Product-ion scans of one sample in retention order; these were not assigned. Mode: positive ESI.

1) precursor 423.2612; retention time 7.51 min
134.988 (11), 152.999 (48), 162.983 (35), 180.994 (100), 199.005 (16), 237.059 (4)

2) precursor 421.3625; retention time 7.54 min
85.103 (4), 89.062 (18), 133.089 (13), 134.987 (10), 152.999 (50), 162.983 (40), 180.994 (100), 181.998 (4), 199.005 (16)

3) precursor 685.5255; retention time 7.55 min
85.103 (14), 87.046 (6), 89.062 (69), 99.119 (6), 117.095 (6), 131.075 (8), 133.089 (100), 177.116 (45), 183.216 (20), 221.143 (8), 227.244 (6), 355.290 (13), 362.242 (6), 651.388 (9)

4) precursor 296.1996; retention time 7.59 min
145.021 (10), 161.069 (20), 163.031 (19), 181.044 (20), 183.083 (19), 189.048 (11), 205.096 (18), 207.059 (41), 225.069 (10), 233.075 (19), 251.086 (44), 274.188 (8), 277.102 (28), 296.200 (100)

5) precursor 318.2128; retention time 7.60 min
105.035 (34), 149.064 (44), 150.068 (44), 161.069 (17), 163.032 (16), 181.042 (15), 183.084 (16), 205.093 (14), 207.059 (29), 233.075 (28), 251.085 (40), 277.103 (23), 296.200 (14), 318.213 (100)

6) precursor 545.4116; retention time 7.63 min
337.112 (1), 487.371 (1), 503.337 (1), 543.401 (3), 545.413 (100)

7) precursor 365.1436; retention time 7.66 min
105.035 (6), 163.028 (6), 207.058 (17), 243.103 (7), 251.086 (9), 277.107 (5), 362.242 (11), 362.739 (13), 363.231 (7), 365.145 (100)

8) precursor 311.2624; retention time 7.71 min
81.072 (4), 105.035 (47), 135.116 (4), 149.063 (100), 215.029 (5), 311.261 (25)

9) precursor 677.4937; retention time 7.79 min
337.111 (19), 338.115 (3), 365.143 (38), 366.147 (7), 677.494 (100)

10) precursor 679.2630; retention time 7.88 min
337.111 (46), 338.114 (10), 365.143 (100), 366.146 (20), 677.493 (47)

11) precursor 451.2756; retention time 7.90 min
89.062 (19), 107.087 (5), 133.088 (16), 137.135 (6), 149.065 (8), 239.150 (6), 245.233 (7), 267.065 (6), 383.340 (7), 395.214 (8), 425.357 (9), 435.335 (6), 451.275 (100)

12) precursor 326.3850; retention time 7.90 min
184.211 (3), 186.228 (15), 187.229 (2), 207.059 (3), 326.384 (100)

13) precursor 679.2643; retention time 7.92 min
337.111 (47), 338.115 (7), 365.143 (100), 366.145 (18), 677.493 (74)

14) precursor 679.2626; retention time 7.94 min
337.110 (46), 338.112 (9), 365.143 (100), 366.148 (24), 677.494 (61)

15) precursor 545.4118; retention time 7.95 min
117.094 (2), 175.137 (1), 187.150 (1), 233.084 (1), 263.085 (1), 313.204 (1), 331.215 (1), 337.110 (7), 338.111 (2), 389.262 (2), 447.299 (1), 505.337 (2), 543.379 (1), 545.412 (100)

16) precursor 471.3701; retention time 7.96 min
113.024 (2), 121.105 (2), 135.082 (2), 161.137 (2), 189.115 (3), 285.191 (2), 299.198 (2), 337.105 (3), 437.349 (12), 438.354 (3), 455.357 (4), 469.342 (5), 471.372 (100)

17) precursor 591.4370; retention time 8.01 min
411.370 (100), 412.373 (32), 413.374 (5), 589.438 (30)

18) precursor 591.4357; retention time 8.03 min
411.369 (100), 412.373 (32), 413.377 (5), 589.438 (43), 591.444 (4)

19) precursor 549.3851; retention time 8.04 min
337.112 (12), 338.116 (1), 421.233 (1), 546.416 (14), 546.495 (1), 547.376 (8), 547.415 (5), 549.386 (100)

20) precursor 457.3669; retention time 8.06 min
215.147 (5), 421.353 (37), 422.357 (11), 437.349 (16), 438.350 (6), 439.362 (13), 440.367 (4), 455.359 (100)

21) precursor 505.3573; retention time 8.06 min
101.061 (3), 337.168 (1), 502.388 (13), 503.388 (4), 505.359 (100)

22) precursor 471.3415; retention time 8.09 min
113.028 (5), 161.140 (4), 185.012 (7), 213.007 (4), 261.115 (5), 427.335 (5), 452.346 (4), 469.328 (12), 471.338 (100)

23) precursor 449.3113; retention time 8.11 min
85.102 (4), 89.063 (4), 133.087 (5), 362.261 (3), 447.307 (4), 449.310 (100)

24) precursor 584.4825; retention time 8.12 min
89.061 (100), 117.095 (66), 133.087 (92), 177.115 (94), 317.175 (62), 337.112 (69), 483.374 (66), 581.410 (70)

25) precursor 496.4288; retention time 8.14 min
71.087 (18), 89.064 (26), 133.085 (57), 149.065 (19), 283.182 (19), 393.203 (19), 430.342 (38), 441.211 (31), 493.339 (100), 494.338 (41)

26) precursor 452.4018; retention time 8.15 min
89.062 (22), 133.087 (44), 151.151 (12), 187.152 (16), 389.343 (33), 417.344 (63), 418.351 (24), 435.355 (14), 437.348 (19), 449.309 (100), 450.310 (48)

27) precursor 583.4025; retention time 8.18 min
117.095 (3), 267.156 (2), 337.113 (3), 483.370 (2), 580.393 (1), 580.889 (2), 581.413 (3), 583.404 (100)

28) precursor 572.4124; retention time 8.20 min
117.093 (37), 175.136 (14), 233.177 (15), 261.117 (51), 313.208 (31), 331.212 (19), 337.111 (100), 365.146 (21), 371.246 (15), 389.262 (23), 390.260 (14), 447.296 (17), 569.409 (70), 570.414 (36)

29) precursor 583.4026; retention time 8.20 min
180.994 (7), 199.003 (4), 235.003 (7), 236.010 (3), 244.987 (3), 262.999 (21), 264.001 (9), 267.159 (6), 337.112 (3), 483.378 (3), 505.343 (4), 581.364 (3), 581.414 (4), 583.403 (100)

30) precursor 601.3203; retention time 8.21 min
179.071 (13), 259.039 (15), 315.102 (38), 316.105 (5), 443.190 (4), 471.183 (9), 499.252 (12), 500.254 (4), 501.265 (5), 527.246 (13), 528.248 (4), 545.256 (14), 546.258 (4), 601.320 (100)

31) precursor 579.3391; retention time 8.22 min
152.997 (6), 162.981 (7), 180.993 (43), 199.004 (8), 216.994 (7), 219.008 (8), 235.004 (34), 237.056 (8), 244.989 (22), 262.999 (100), 264.003 (9), 319.063 (13), 393.137 (7), 449.204 (7)

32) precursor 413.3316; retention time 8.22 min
105.035 (5), 109.105 (6), 119.088 (6), 369.326 (6), 410.478 (14), 411.368 (5), 411.483 (7), 413.330 (100)

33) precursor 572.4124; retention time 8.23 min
115.077 (16), 117.094 (25), 133.088 (12), 261.114 (57), 337.110 (100), 365.144 (17), 397.351 (10), 447.305 (18), 569.410 (95), 570.415 (59)

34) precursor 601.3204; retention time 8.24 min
177.032 (2), 179.071 (11), 259.039 (13), 315.102 (34), 316.106 (5), 443.187 (3), 471.182 (8), 499.251 (10), 501.265 (4), 527.247 (14), 528.251 (4), 545.257 (16), 546.262 (4), 601.320 (100)

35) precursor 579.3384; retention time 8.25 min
152.998 (6), 162.982 (9), 180.993 (46), 199.004 (9), 216.992 (7), 219.009 (8), 235.004 (33), 237.057 (10), 244.989 (18), 262.999 (100), 264.003 (9), 319.063 (15), 393.137 (6), 449.202 (8)

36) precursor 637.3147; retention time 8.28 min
147.118 (5), 337.029 (20), 393.092 (29), 394.096 (5), 469.125 (4), 525.189 (29), 526.192 (8), 581.252 (100), 582.255 (31), 583.258 (6), 637.315 (44)

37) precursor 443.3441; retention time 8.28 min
95.085 (6), 109.105 (5), 135.123 (5), 159.117 (6), 179.073 (5), 217.160 (4), 259.043 (5), 285.195 (7), 315.101 (4), 353.294 (4), 389.179 (7), 423.332 (16), 441.329 (26), 443.341 (100)

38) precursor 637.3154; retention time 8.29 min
147.119 (7), 239.051 (4), 337.029 (27), 393.093 (34), 394.095 (6), 469.124 (5), 525.188 (31), 526.191 (9), 581.252 (100), 582.255 (31), 583.260 (5), 637.315 (37)

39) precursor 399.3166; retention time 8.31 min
111.083 (5), 147.118 (19), 149.061 (7), 157.104 (4), 161.137 (4), 215.023 (4), 311.298 (4), 397.295 (7), 399.313 (100)

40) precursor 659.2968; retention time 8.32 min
89.062 (1), 147.120 (1), 337.110 (2), 349.187 (1), 391.178 (2), 582.258 (1), 583.252 (2), 584.255 (1), 639.323 (3), 656.471 (1), 657.465 (12), 659.298 (100)

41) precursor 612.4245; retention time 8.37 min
117.094 (2), 175.138 (3), 179.068 (2), 180.994 (2), 269.138 (2), 283.268 (4), 315.102 (2), 337.107 (2), 609.349 (7), 609.416 (3), 609.924 (2), 610.343 (2), 610.417 (2), 612.423 (100)

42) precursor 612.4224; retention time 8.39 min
175.135 (2), 177.030 (2), 179.070 (1), 180.991 (3), 283.268 (4), 315.099 (4), 337.106 (2), 561.247 (2), 609.339 (5), 609.407 (3), 609.915 (2), 610.337 (3), 610.431 (3), 612.422 (100)

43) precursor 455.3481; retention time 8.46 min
95.088 (21), 107.087 (21), 123.120 (23), 133.105 (21), 149.064 (40), 149.133 (39), 163.151 (21), 407.335 (28), 419.340 (28), 436.334 (23), 437.348 (100), 438.348 (53), 452.322 (22), 453.345 (42)

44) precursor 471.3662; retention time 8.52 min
145.106 (4), 337.109 (5), 469.367 (11), 471.371 (100)

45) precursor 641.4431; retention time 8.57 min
117.092 (3), 175.133 (2), 283.268 (2), 297.281 (1), 305.159 (2), 325.203 (13), 326.203 (2), 337.108 (11), 338.112 (2), 563.381 (2), 622.431 (1), 638.432 (2), 639.435 (4), 641.443 (100)

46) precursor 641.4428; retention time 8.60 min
117.093 (2), 133.089 (1), 157.125 (1), 175.137 (2), 305.158 (2), 325.204 (5), 337.109 (5), 338.113 (2), 389.257 (2), 447.292 (1), 505.334 (1), 563.376 (2), 638.429 (1), 641.443 (100)

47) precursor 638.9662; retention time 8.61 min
117.092 (61), 157.106 (30), 175.134 (34), 313.201 (26), 325.203 (97), 326.205 (35), 337.109 (100), 338.118 (30), 389.252 (31), 447.299 (49), 505.337 (23), 563.381 (45), 581.251 (31), 637.411 (35)

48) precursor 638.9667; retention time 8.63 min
117.094 (42), 175.137 (52), 199.135 (25), 255.164 (22), 305.167 (35), 325.203 (100), 326.204 (28), 337.107 (69), 389.255 (35), 447.296 (35), 581.248 (23), 621.425 (38), 635.430 (37), 637.443 (43)

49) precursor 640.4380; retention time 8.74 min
115.078 (4), 133.088 (5), 305.164 (4), 325.203 (22), 326.208 (6), 337.111 (22), 338.111 (4), 637.400 (4), 637.431 (5), 637.491 (6), 638.384 (5), 638.430 (6), 638.490 (3), 640.437 (100)

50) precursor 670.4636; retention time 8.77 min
117.093 (3), 157.107 (1), 175.137 (3), 233.180 (2), 325.200 (2), 337.111 (3), 365.136 (2), 447.295 (2), 563.386 (2), 667.400 (1), 667.516 (10), 668.460 (2), 668.520 (3), 670.463 (100)

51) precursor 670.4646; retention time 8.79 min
117.092 (2), 175.136 (2), 233.180 (1), 313.200 (2), 337.110 (2), 365.144 (2), 389.253 (2), 447.301 (1), 505.339 (2), 563.372 (1), 667.405 (1), 667.520 (6), 668.526 (2), 670.466 (100)

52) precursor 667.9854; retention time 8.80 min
117.092 (82), 157.105 (43), 175.137 (46), 186.127 (25), 337.112 (58), 365.142 (65), 389.255 (28), 447.299 (66), 505.340 (35), 563.382 (51), 621.431 (49), 665.431 (59), 665.497 (100), 666.442 (56)

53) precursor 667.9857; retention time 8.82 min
117.094 (100), 157.105 (32), 175.135 (50), 186.127 (34), 233.172 (34), 337.107 (35), 365.138 (52), 389.254 (46), 447.300 (71), 505.336 (40), 563.382 (55), 665.433 (34), 665.468 (67), 665.506 (84)

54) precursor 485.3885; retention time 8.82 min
163.080 (5), 483.348 (4), 485.389 (100)

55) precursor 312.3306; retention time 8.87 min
88.078 (10), 105.035 (34), 149.061 (81), 150.064 (5), 312.331 (100)

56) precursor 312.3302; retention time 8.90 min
88.078 (16), 105.034 (36), 149.062 (94), 310.316 (4), 312.331 (100)

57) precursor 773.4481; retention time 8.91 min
337.109 (33), 338.115 (5), 459.328 (100), 460.333 (33), 461.337 (5)

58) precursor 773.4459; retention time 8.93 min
337.109 (28), 338.115 (6), 459.330 (100), 460.333 (30), 461.344 (5)

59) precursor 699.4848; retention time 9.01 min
81.032 (1), 117.092 (4), 157.109 (1), 175.136 (3), 184.076 (5), 186.127 (1), 233.174 (1), 337.112 (1), 447.296 (2), 505.338 (2), 563.385 (2), 621.425 (2), 680.466 (1), 699.485 (100)

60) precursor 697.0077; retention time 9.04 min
99.081 (30), 117.093 (94), 157.106 (47), 175.136 (100), 186.127 (35), 233.178 (49), 389.256 (86), 447.296 (77), 505.343 (91), 563.379 (37), 621.416 (35), 693.468 (52), 694.461 (48), 695.466 (47)

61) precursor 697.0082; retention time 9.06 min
115.075 (48), 117.092 (62), 175.134 (40), 186.128 (57), 233.178 (58), 337.106 (39), 389.254 (36), 447.296 (92), 505.344 (54), 563.384 (50), 621.428 (56), 693.464 (100), 694.469 (52), 695.482 (44)

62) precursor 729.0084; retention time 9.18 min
117.092 (4), 233.178 (2), 337.107 (3), 389.258 (4), 447.299 (2), 505.338 (3), 563.387 (3), 621.428 (2), 725.503 (12), 725.845 (19), 726.174 (15), 726.511 (5), 726.844 (3), 729.009 (100)

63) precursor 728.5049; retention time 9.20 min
117.092 (3), 175.137 (3), 389.254 (3), 447.296 (3), 505.340 (2), 563.379 (3), 621.425 (2), 679.466 (2), 725.509 (10), 725.840 (11), 726.174 (7), 726.511 (6), 726.843 (2), 728.506 (100)

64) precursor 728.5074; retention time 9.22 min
117.093 (3), 157.105 (2), 175.135 (2), 389.255 (2), 447.296 (3), 505.339 (2), 563.385 (2), 621.424 (2), 679.471 (2), 725.501 (7), 725.842 (8), 726.174 (7), 726.511 (3), 728.506 (100)

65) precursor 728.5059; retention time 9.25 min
117.092 (3), 175.135 (2), 337.109 (3), 389.254 (3), 447.298 (4), 505.337 (2), 563.383 (2), 621.422 (2), 679.465 (2), 725.505 (10), 725.837 (9), 726.172 (7), 726.509 (3), 728.506 (100)

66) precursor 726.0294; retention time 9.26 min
99.081 (30), 117.092 (69), 175.135 (53), 186.127 (33), 233.177 (43), 337.107 (100), 389.258 (51), 447.296 (67), 448.300 (31), 505.343 (48), 506.348 (34), 563.385 (61), 621.425 (56), 679.468 (45)

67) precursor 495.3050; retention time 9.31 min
494.571 (18), 495.304 (100), 495.576 (8)

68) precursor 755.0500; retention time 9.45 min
99.081 (28), 117.092 (100), 157.106 (38), 157.124 (30), 175.135 (62), 186.126 (55), 233.178 (26), 331.211 (42), 389.254 (65), 447.298 (66), 505.337 (69), 563.382 (38), 621.424 (48), 679.473 (41)

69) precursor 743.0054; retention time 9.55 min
87.043 (3), 115.077 (9), 117.093 (5), 175.136 (8), 200.125 (4), 337.112 (9), 365.138 (5), 389.250 (4), 445.288 (4), 563.383 (4), 621.412 (4), 719.499 (4), 738.511 (4), 743.005 (100)

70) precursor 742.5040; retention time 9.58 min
87.045 (4), 99.080 (4), 157.123 (3), 184.078 (3), 233.175 (3), 337.111 (7), 365.148 (3), 389.252 (4), 475.305 (4), 621.424 (3), 679.465 (4), 719.502 (3), 739.583 (4), 742.501 (100)

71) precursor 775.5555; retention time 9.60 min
115.077 (44), 117.093 (100), 157.105 (28), 157.124 (29), 175.135 (82), 186.125 (46), 233.179 (33), 389.253 (58), 447.297 (84), 505.341 (61), 563.383 (52), 621.423 (47), 679.465 (51), 737.505 (35)

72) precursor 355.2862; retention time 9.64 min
353.273 (5), 355.285 (100)

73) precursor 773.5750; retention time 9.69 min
115.077 (27), 117.093 (29), 157.123 (16), 175.135 (40), 337.106 (15), 389.251 (18), 447.298 (29), 505.339 (30), 563.385 (18), 621.422 (25), 679.468 (18), 737.510 (17), 771.524 (100), 772.027 (77)

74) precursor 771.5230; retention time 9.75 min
87.043 (4), 99.082 (3), 115.076 (4), 117.090 (5), 166.129 (3), 175.136 (5), 233.180 (4), 337.107 (8), 338.112 (3), 389.254 (5), 447.293 (7), 563.358 (3), 737.501 (3), 771.522 (100)

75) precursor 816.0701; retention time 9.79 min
117.091 (4), 157.125 (3), 215.147 (3), 331.209 (2), 337.107 (5), 389.251 (4), 447.294 (5), 505.337 (5), 563.382 (4), 621.425 (4), 679.462 (3), 737.509 (4), 814.562 (7), 816.069 (100)

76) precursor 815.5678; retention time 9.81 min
117.092 (3), 175.134 (2), 186.126 (2), 233.176 (2), 337.107 (2), 389.252 (4), 447.295 (4), 505.337 (4), 563.382 (3), 621.424 (4), 679.468 (3), 737.506 (3), 795.547 (2), 815.568 (100)

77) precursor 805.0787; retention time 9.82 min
117.092 (100), 157.123 (35), 175.134 (78), 186.126 (37), 233.177 (66), 389.255 (71), 447.297 (96), 505.339 (73), 563.380 (55), 621.420 (66), 679.466 (63), 737.510 (47), 803.230 (46), 803.562 (47)

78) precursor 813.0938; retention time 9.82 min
99.081 (32), 115.076 (40), 117.091 (71), 175.136 (50), 186.126 (46), 337.106 (46), 389.254 (75), 390.255 (37), 447.295 (89), 505.335 (69), 563.382 (100), 621.428 (54), 679.463 (54), 737.504 (62)

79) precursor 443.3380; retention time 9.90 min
179.070 (4), 333.112 (4), 389.176 (10), 441.316 (7), 443.336 (100)

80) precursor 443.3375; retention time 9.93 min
179.070 (6), 315.099 (4), 333.110 (7), 389.170 (6), 441.375 (5), 443.338 (100)

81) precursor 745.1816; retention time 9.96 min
117.091 (6), 337.102 (9), 380.249 (7), 409.266 (7), 438.292 (7), 447.300 (7), 467.317 (5), 496.337 (8), 505.335 (6), 525.358 (4), 621.426 (5), 679.457 (7), 737.513 (5), 745.183 (100)

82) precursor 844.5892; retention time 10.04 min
117.093 (5), 157.105 (2), 175.135 (5), 215.147 (2), 233.176 (3), 337.106 (3), 389.251 (4), 447.295 (4), 505.339 (5), 563.380 (5), 621.423 (6), 679.463 (5), 737.502 (3), 844.590 (100)

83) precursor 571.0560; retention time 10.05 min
174.070 (5), 175.071 (4), 204.091 (4), 233.112 (8), 249.061 (6), 307.105 (4), 337.107 (9), 389.255 (4), 409.273 (4), 447.305 (4), 505.338 (5), 563.385 (5), 571.059 (100)

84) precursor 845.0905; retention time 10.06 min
117.092 (4), 157.103 (2), 175.134 (4), 186.126 (4), 337.108 (3), 389.257 (3), 447.297 (4), 505.336 (5), 563.378 (3), 621.420 (4), 679.466 (4), 737.505 (4), 843.580 (11), 845.092 (100)

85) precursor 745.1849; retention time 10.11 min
99.080 (6), 175.133 (5), 337.104 (6), 380.252 (5), 409.273 (6), 409.765 (4), 438.289 (6), 467.319 (5), 505.338 (5), 554.372 (4), 563.383 (6), 679.463 (5), 737.498 (5), 745.186 (100)

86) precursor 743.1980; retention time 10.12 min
175.134 (69), 337.105 (51), 389.257 (38), 409.272 (38), 438.291 (100), 438.796 (43), 447.296 (61), 467.311 (79), 467.807 (41), 496.335 (69), 554.380 (48), 563.387 (53), 679.457 (68), 737.508 (52)

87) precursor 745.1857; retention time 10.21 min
117.090 (8), 175.134 (4), 337.105 (7), 380.254 (5), 389.252 (5), 438.288 (4), 467.312 (8), 496.338 (6), 525.355 (6), 563.376 (5), 583.401 (4), 737.514 (7), 738.495 (4), 745.185 (100)

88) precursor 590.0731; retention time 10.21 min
117.091 (3), 155.078 (3), 174.075 (5), 175.134 (3), 204.091 (2), 209.033 (2), 249.066 (3), 313.203 (2), 337.107 (3), 389.250 (3), 447.293 (7), 505.335 (4), 563.375 (3), 590.070 (100)

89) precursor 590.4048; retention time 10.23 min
174.072 (5), 175.072 (3), 175.132 (2), 203.093 (4), 232.119 (3), 261.138 (2), 331.204 (2), 389.253 (4), 447.296 (5), 467.312 (2), 505.342 (3), 563.378 (4), 590.403 (100)

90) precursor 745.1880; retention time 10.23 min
117.092 (7), 157.122 (5), 409.268 (7), 438.293 (11), 447.295 (5), 467.318 (5), 467.817 (6), 496.333 (6), 525.355 (7), 554.874 (6), 563.384 (6), 583.401 (5), 621.425 (5), 745.183 (100)

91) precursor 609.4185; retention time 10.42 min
117.091 (2), 155.079 (2), 175.071 (3), 203.099 (2), 380.757 (2), 389.250 (4), 409.272 (2), 409.773 (2), 438.287 (3), 447.292 (5), 467.805 (2), 505.342 (4), 563.377 (3), 609.417 (100)

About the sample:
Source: Homo sapiens
Mass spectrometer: maXis
Preparation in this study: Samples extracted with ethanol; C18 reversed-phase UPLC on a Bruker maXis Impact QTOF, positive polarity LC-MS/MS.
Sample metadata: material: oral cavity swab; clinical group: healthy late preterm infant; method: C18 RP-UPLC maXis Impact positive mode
